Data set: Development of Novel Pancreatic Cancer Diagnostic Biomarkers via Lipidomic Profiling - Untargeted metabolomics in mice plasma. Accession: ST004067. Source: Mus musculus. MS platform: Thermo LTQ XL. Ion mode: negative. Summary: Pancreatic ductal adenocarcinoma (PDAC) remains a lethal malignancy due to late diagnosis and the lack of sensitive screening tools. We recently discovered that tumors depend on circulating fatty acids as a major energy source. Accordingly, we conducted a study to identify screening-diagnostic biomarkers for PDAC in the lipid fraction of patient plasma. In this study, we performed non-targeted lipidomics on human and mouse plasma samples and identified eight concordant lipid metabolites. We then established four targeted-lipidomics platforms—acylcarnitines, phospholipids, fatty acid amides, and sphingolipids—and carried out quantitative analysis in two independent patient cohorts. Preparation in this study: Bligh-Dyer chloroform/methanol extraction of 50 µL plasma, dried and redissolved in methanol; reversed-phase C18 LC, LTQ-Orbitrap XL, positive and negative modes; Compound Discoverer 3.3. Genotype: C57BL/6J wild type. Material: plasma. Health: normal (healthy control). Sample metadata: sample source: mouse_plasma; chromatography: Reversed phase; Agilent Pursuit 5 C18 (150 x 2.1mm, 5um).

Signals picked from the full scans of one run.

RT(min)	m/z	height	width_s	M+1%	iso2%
4.70	461.281	3.5e6	5	28	4
4.70	326.268	3.0e6	5	20	-
4.71	299.257	3.7e5	5	-	-
4.74	112.985	2.7e5	5	-	-
4.75	459.320	2.7e5	3	-	-
4.75	361.266	2.4e5	3	-	-
4.76	255.231	4.7e5	4	-	-
4.77	339.207	3.1e5	2	-	-
4.77	365.207	2.5e5	3	-	-
4.77	369.335	2.1e5	5	-	-
4.77	340.283	1.4e7	4	22	2
4.77	296.257	7.0e6	4	18	-
4.77	355.319	2.4e5	12	-	-
4.78	475.296	1.9e7	4	30	4
4.79	431.307	3.5e5	4	-	-
4.79	325.272	2.8e5	3	-	-
4.82	477.258	1.1e6	3	-	-
4.82	404.325	4.6e5	6	-	-
4.82	539.338	3.8e5	6	-	-
4.83	857.512	1.8e6	5	47	14
4.83	342.245	8.3e5	3	-	-
4.85	355.318	2.0e5	7	-	-
4.85	833.511	7.0e5	4	45	-
4.85	77.377	3.2e5	3	-	-
4.86	465.300	7.0e5	6	-	-
4.86	883.527	4.4e5	5	-	-
4.86	341.302	2.4e5	8	-	-
4.86	325.182	2.1e5	4	-	-
4.88	115.587	3.1e5	5	-	-
4.89	191.027	2.4e5	2	-	-
4.94	395.280	2.9e5	2	-	-
4.98	411.258	2.1e6	5	25	33
4.98	375.281	2.0e6	4	28	-
4.99	391.276	4.2e6	4	24	-
4.99	431.307	3.3e5	2	-	-
4.99	427.252	3.0e5	4	-	-
5.01	489.312	2.3e6	3	27	-
5.01	377.291	1.8e6	5	21	32
5.01	354.299	1.3e6	4	23	-
5.01	310.273	6.3e5	4	-	-
5.01	897.515	3.9e5	4	-	-
5.05	421.286	1.1e5	2	-	-
5.06	873.516	2.4e5	5	55	-
5.06	146.291	1.6e5	2	-	-
5.07	168.988	1.3e5	5	-	-
5.08	417.291	3.6e5	4	-	-
5.12	849.515	2.0e5	5	-	-
5.13	899.531	1.6e5	5	-	-
5.13	115.556	1.4e5	3	-	-
5.16	354.298	1.0e6	5	22	-
5.16	115.580	2.1e5	2	-	-
5.17	489.312	1.4e6	5	31	-
5.18	885.542	1.3e6	9	52	16
5.20	115.585	2.8e5	6	-	-
5.20	115.604	1.9e5	3	-	-
5.20	93.626	1.8e5	6	-	-
5.20	77.386	1.6e5	3	-	-
5.20	106.245	1.6e5	2	-	-
5.20	115.564	1.6e5	3	-	-
5.21	861.543	2.4e5	6	-	-
5.21	77.377	1.9e5	9	-	-
5.21	93.623	1.8e5	3	-	-
5.23	881.519	1.7e5	2	-	-
5.26	370.320	1.9e5	2	-	-
5.26	93.611	1.3e5	2	-	-
5.28	503.327	1.1e7	4	32	4
5.28	368.314	7.1e6	5	24	-
5.28	324.288	3.1e6	5	23	-
5.28	459.338	1.4e5	2	-	-
5.30	146.271	2.7e5	5	-	-
5.30	77.367	2.1e5	11	-	-
5.31	115.574	3.0e5	6	-	-
5.31	857.520	2.3e5	5	-	-
5.32	370.275	7.8e5	4	-	-
5.32	115.557	2.0e5	5	-	-
5.33	505.289	9.3e5	3	28	-
5.33	77.374	2.1e5	5	-	-
5.34	861.542	2.4e5	4	-	-
5.34	311.166	2.1e5	3	-	-
5.34	833.519	1.8e5	2	-	-
5.34	465.300	4.9e5	5	-	-
5.36	353.303	5.1e5	4	-	-
5.36	321.277	3.4e5	7	-	-
5.36	887.556	2.8e5	5	-	-
5.36	77.365	2.1e5	3	-	-
5.36	325.181	1.9e5	3	-	-
5.36	883.535	1.8e5	3	-	-
5.36	106.237	1.7e5	5	-	-
5.38	355.319	1.7e5	4	-	-
5.42	168.988	1.4e5	6	-	-
5.43	115.560	2.3e5	2	-	-
5.44	473.317	2.4e5	3	-	-
5.44	369.334	1.7e5	5	-	-
5.45	901.547	4.7e5	4	56	-
5.45	338.304	2.4e5	4	-	-
5.48	423.311	3.0e5	3	-	-
5.49	503.327	1.3e6	4	30	-
5.49	368.314	7.3e5	4	-	-
5.49	459.338	2.9e5	2	-	-
5.51	324.288	2.1e5	4	-	-
5.52	419.307	5.6e6	5	27	4
5.52	439.289	3.8e6	4	25	34
5.52	403.312	2.0e6	5	28	-
5.52	455.283	8.1e5	4	27	35
5.52	877.547	2.1e5	6	-	-
5.52	337.272	1.6e5	5	-	-
5.54	487.332	3.9e5	7	-	-
5.56	352.319	3.7e5	7	-	-
5.57	386.304	1.4e5	3	-	-
5.57	488.336	8.6e4	3	-	-
5.59	449.317	2.8e5	5	29	-
5.63	481.299	2.0e5	4	-	-
5.64	168.988	1.4e5	57	-	-
5.65	445.322	2.4e6	4	29	4
5.65	397.366	1.4e5	22	-	-
5.65	369.335	1.3e5	10	-	-
5.65	411.381	1.2e5	24	-	-
5.68	115.558	1.2e5	9	-	-
5.69	433.322	3.3e5	5	25	-
5.69	93.603	8.1e4	4	-	-
5.69	402.280	7.8e4	3	-	-
5.70	215.008	9.1e4	79	-	-
5.72	885.545	1.1e5	19	-	-
5.74	383.350	1.4e5	20	-	-
5.74	419.307	2.2e5	5	-	-
5.74	425.397	1.0e5	23	-	-
5.74	439.412	8.0e4	18	-	-
5.74	355.319	7.8e4	4	-	-
5.77	352.319	1.7e6	4	24	-
5.77	487.332	1.1e6	5	29	-
5.77	146.255	8.4e4	2	-	-
5.81	338.304	1.0e6	5	22	-
5.81	473.317	6.2e5	5	30	-
5.82	531.358	2.1e5	5	35	-
5.82	324.288	1.7e5	4	-	-
5.82	396.345	1.6e5	4	-	-
5.82	567.358	8.3e4	3	-	-
5.82	459.302	6.4e4	2	-	-
5.86	446.373	7.7e4	6	-	-
5.86	271.226	5.0e4	11	-	-
5.86	327.288	4.8e4	5	-	-
5.87	313.272	6.3e4	11	-	-
5.87	285.241	6.3e4	17	-	-
5.87	299.257	5.8e4	13	-	-
5.93	398.307	1.7e5	4	-	-
5.93	533.320	1.1e5	4	-	-
5.93	721.576	6.4e4	4	-	-
5.95	778.563	8.5e4	4	-	-
5.95	115.581	6.0e4	4	-	-
5.96	719.580	2.3e5	6	44	-
5.96	729.608	1.9e5	6	49	-
5.96	112.985	1.4e5	34	-	-
5.96	699.611	9.2e4	5	-	-
5.96	139.006	4.9e4	15	-	-
5.98	709.641	4.5e4	2	-	-
6.03	146.246	6.2e4	6	-	-
6.04	366.335	4.2e5	6	26	-
6.04	501.348	3.5e5	5	28	-
6.04	257.210	4.1e4	4	-	-
6.06	370.345	8.4e4	4	-	-
6.06	415.337	7.4e4	4	-	-
6.08	643.550	2.1e5	6	46	27
6.09	653.579	2.1e5	5	40	-
6.12	467.318	1.3e5	15	-	-
6.16	380.351	9.0e5	6	25	-
6.16	515.364	5.9e5	6	33	-
6.16	398.307	3.2e5	5	25	-
6.16	533.320	1.7e5	5	32	-
6.17	414.334	2.8e5	5	30	-
6.17	549.348	1.9e5	5	35	-
6.17	370.345	1.1e5	5	-	-
6.17	745.544	8.2e4	6	-	-
6.26	77.350	3.0e4	6	-	-
6.27	366.335	3.5e5	6	25	-
6.27	501.348	3.1e5	5	34	-
6.28	257.210	3.7e4	13	-	-
6.28	229.179	3.3e4	13	-	-
6.28	285.241	3.1e4	12	-	-
6.30	243.195	3.2e4	9	-	-
6.31	115.536	4.6e4	7	-	-
6.31	397.365	3.3e4	10	-	-
6.31	425.397	3.0e4	5	-	-
6.35	173.117	4.1e4	10	-	-
6.35	411.381	3.7e4	7	-	-
6.37	824.538	3.6e4	8	-	-
6.43	336.361	4.5e4	5	-	-
6.44	380.351	1.7e6	6	25	3
6.44	515.364	1.3e6	6	35	5
6.44	471.375	3.5e4	3	-	-
6.47	800.538	7.5e4	8	44	-
6.47	600.517	3.6e4	4	-	-
6.49	744.557	4.1e4	5	-	-
6.55	172.966	2.3e5	37	-	-
6.55	299.257	2.0e4	15	-	-
6.56	850.554	2.9e4	4	-	-
6.57	173.082	3.0e4	4	-	-
6.58	115.553	3.4e4	4	-	-
6.58	271.226	2.5e4	6	-	-
6.58	257.210	2.4e4	14	-	-
6.58	243.195	2.1e4	6	-	-
